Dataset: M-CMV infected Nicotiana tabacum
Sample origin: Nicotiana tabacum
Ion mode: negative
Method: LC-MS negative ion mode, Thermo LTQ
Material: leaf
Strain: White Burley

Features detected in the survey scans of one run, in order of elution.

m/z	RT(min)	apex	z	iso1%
556.3	5.92	8.5e3	1	35
480.4	5.93	1.3e5	1	34
397.0	5.93	2.9e4	1	31
353.1	5.93	1.9e4	1	25
541.9	5.93	1.3e4	-	-
819.6	5.93	8.1e3	-	-
279.4	5.93	2.6e4	1	22
843.7	5.93	1.5e4	1	49
789.0	5.93	6.4e3	-	-
396.5	5.94	9.6e3	-	-
173.0	5.96	1.5e4	-	-
185.1	5.96	1.5e4	-	-
184.1	5.96	1.7e4	-	-
671.6	5.96	1.2e4	1	44
166.1	5.96	1.0e4	-	-
599.4	5.97	8.1e4	1	48
598.8	5.97	1.1e4	-	-
541.5	5.97	5.8e3	-	-
527.5	5.98	5.9e3	1	41
936.7	6.00	3.1e4	-	-
397.0	6.00	2.5e4	1	22
279.4	6.00	2.4e4	-	-
353.0	6.00	1.8e4	-	-
743.6	6.01	8.1e4	1	44
886.3	6.01	7.3e3	-	-
721.7	6.01	5.6e3	1	57
748.3	6.02	1.5e4	-	-
373.4	6.02	9.8e3	-	-
719.7	6.03	2.6e4	-	-
907.4	6.03	1.7e4	1	57
885.7	6.04	8.9e3	-	-
955.4	6.05	8.3e3	1	43
350.8	6.05	7.1e3	-	-
821.4	6.06	1.7e4	1	36
718.8	6.06	1.5e4	-	-
720.6	6.06	1.2e4	-	-
662.9	6.06	7.2e3	1	54
654.9	6.06	5.4e3	-	-
559.6	6.07	3.5e4	-	-
517.6	6.07	3.5e4	-	-
693.5	6.07	1.5e4	1	45
652.7	6.07	1.1e4	-	-
561.7	6.07	9.5e3	-	-
831.1	6.07	9.4e3	-	-
836.3	6.07	8.5e3	-	-
393.4	6.07	7.2e3	-	-
277.4	6.07	6.7e3	-	-
741.5	6.08	1.0e5	1	40
820.3	6.10	3.3e4	-	-
518.6	6.10	1.7e4	-	-
834.1	6.12	7.0e4	-	-
311.4	6.12	3.2e4	1	24
373.0	6.13	7.6e4	-	-
329.1	6.13	4.5e4	1	21
372.4	6.13	1.9e4	-	-
409.5	6.13	5.5e3	-	-
817.7	6.14	1.1e5	1	34
835.2	6.15	2.8e4	-	-
560.7	6.15	1.8e4	-	-
635.1	6.15	6.3e3	1	50
815.7	6.16	3.7e5	1	49
793.7	6.17	5.4e4	1	48
859.4	6.17	2.5e4	-	-
862.2	6.17	1.6e4	-	-
519.6	6.17	9.8e3	-	-
860.2	6.19	1.1e5	1	56
280.4	6.19	9.3e3	-	-
371.6	6.22	3.0e4	-	-
833.6	6.22	2.6e4	-	-
845.7	6.22	1.6e4	-	-
390.4	6.22	5.9e3	-	-
699.7	6.22	5.7e3	1	58
643.1	6.22	5.4e3	-	-
372.9	6.22	8.4e5	1	14
255.3	6.22	6.4e5	1	17
329.0	6.22	4.5e5	1	19
91.0	6.22	1.6e5	1	7
134.9	6.22	1.5e5	1	5
659.3	6.22	1.2e5	-	-
328.4	6.22	4.9e4	-	-
658.5	6.22	2.1e4	-	-
404.5	6.22	1.5e4	-	-
661.1	6.22	1.4e4	-	-
405.5	6.22	8.7e3	-	-
885.2	6.22	8.4e3	-	-
774.8	6.22	6.5e3	1	65
327.5	6.22	6.3e3	-	-
167.1	6.22	6.0e3	-	-
674.9	6.22	5.5e3	1	56
883.2	6.22	5.5e3	-	-
886.2	6.23	1.6e4	-	-
370.8	6.23	9.9e3	-	-
587.6	6.23	7.7e3	1	55
745.7	6.23	6.1e3	1	47
846.3	6.25	7.3e4	1	51
913.4	6.25	1.6e4	1	57
872.3	6.25	5.4e3	-	-
144.9	6.27	2.9e4	-	-
165.1	6.30	1.4e4	-	-
254.5	6.30	5.9e3	-	-
